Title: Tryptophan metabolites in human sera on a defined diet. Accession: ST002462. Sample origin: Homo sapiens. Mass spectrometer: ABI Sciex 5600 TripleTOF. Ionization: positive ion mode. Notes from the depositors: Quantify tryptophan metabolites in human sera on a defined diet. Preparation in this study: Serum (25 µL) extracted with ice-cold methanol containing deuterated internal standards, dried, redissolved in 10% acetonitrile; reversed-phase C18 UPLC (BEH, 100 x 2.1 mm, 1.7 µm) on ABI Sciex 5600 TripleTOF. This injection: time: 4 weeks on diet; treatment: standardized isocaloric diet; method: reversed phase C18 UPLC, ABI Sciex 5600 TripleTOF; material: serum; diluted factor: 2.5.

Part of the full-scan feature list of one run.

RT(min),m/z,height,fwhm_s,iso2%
8.47,180.122,7.2e1,18,-
8.51,251.154,3.9e2,14,-
8.51,97.973,2.9e2,60,-
8.51,69.998,2.3e2,39,-
8.51,111.090,1.8e2,21,-
8.51,139.088,1.7e2,18,-
8.51,141.001,9.5e1,18,-
8.51,351.343,7.5e1,23,-
8.59,299.171,6.1e2,14,-
8.59,80.055,3.9e2,195,-
8.59,183.120,1.8e2,14,-
8.59,279.190,1.3e2,30,-
8.59,471.373,8.8e1,18,-
8.66,273.199,7.4e2,25,-
8.66,135.092,7.1e2,14,-
8.66,193.142,5.3e2,11,-
8.66,143.067,3.1e2,14,-
8.66,91.061,2.4e2,18,-
8.66,79.059,1.9e2,11,-
8.66,493.359,1.3e2,16,-
8.66,175.130,1.0e2,23,-
8.70,212.186,8.5e2,7,-
8.70,195.158,3.7e2,9,-
8.70,268.024,1.8e2,11,-
8.70,208.003,1.2e2,11,-
8.74,155.121,6.0e2,9,-
8.74,181.141,2.1e2,16,-
8.74,223.155,1.5e2,34,-
8.74,353.292,1.4e2,9,-
8.74,305.188,1.1e2,18,-
8.74,263.153,9.1e1,16,-
8.74,177.073,5.8e1,16,-
8.78,121.112,3.9e2,14,-
8.78,244.064,1.7e2,9,-
8.82,153.105,5.9e2,9,-
8.82,305.103,5.8e2,16,-
8.82,239.261,6.3e1,18,-
8.89,315.213,4.5e2,14,-
8.93,209.136,8.5e2,11,-
8.93,419.311,6.5e2,11,-
8.93,277.172,6.5e2,9,-
8.93,237.174,5.0e2,14,-
8.93,197.137,4.1e2,18,-
8.93,255.186,4.0e2,9,-
8.93,236.964,3.5e2,34,-
8.93,169.138,3.3e2,11,-
8.93,100.964,2.9e2,30,-
8.93,296.215,2.8e2,14,-
8.93,123.127,2.7e2,23,-
8.93,143.972,2.4e2,161,-
8.93,383.339,2.3e2,9,-
8.93,235.194,2.2e2,21,-
8.93,281.088,2.2e2,16,-
8.93,293.170,2.0e2,21,-
8.93,122.974,1.8e2,11,-
8.93,161.028,1.7e2,16,-
8.93,302.174,1.6e2,57,-
8.93,256.187,1.5e2,11,-
8.93,235.120,1.4e2,25,-
8.93,177.145,1.3e2,28,-
8.93,198.168,1.2e2,16,-
8.93,225.282,1.2e2,32,-
8.93,111.053,1.2e2,11,-
8.93,158.169,1.2e2,14,-
8.93,145.063,1.1e2,16,-
8.93,137.109,1.1e2,44,-
8.93,181.102,1.1e2,34,-
8.93,101.950,1.0e2,23,-
8.93,164.159,7.8e1,21,-
8.93,157.099,7.6e1,32,-
8.93,91.513,7.1e1,28,-
8.93,138.001,6.8e1,23,-
8.93,121.038,6.7e1,18,-
8.93,167.085,6.4e1,28,-
8.97,172.151,6.1e2,11,-
8.97,297.201,2.3e2,16,-
8.97,225.133,1.8e2,18,-
8.97,71.934,1.6e2,28,-
8.97,303.171,1.1e2,18,-
8.97,353.358,7.5e1,25,-
8.97,107.959,5.8e1,18,-
8.97,59.052,5.0e1,16,-
8.97,108.970,4.1e1,21,-
9.01,313.186,1.4e2,18,-
9.05,85.071,5.1e2,11,-
9.05,95.093,5.0e2,11,-
9.05,121.112,4.3e2,11,-
9.05,137.145,3.6e2,18,-
9.05,157.138,3.6e2,11,-
9.05,55.937,2.1e2,46,-
9.05,151.090,1.7e2,21,-
9.05,143.048,7.4e1,18,-
9.05,104.079,5.5e1,18,-
9.05,186.167,5.2e1,14,-
9.09,253.169,5.8e2,16,-
9.09,213.171,3.9e2,28,-
9.09,81.076,3.7e2,11,-
9.09,113.973,3.1e2,67,-
9.09,123.066,2.2e2,11,-
9.09,221.139,2.2e2,23,-
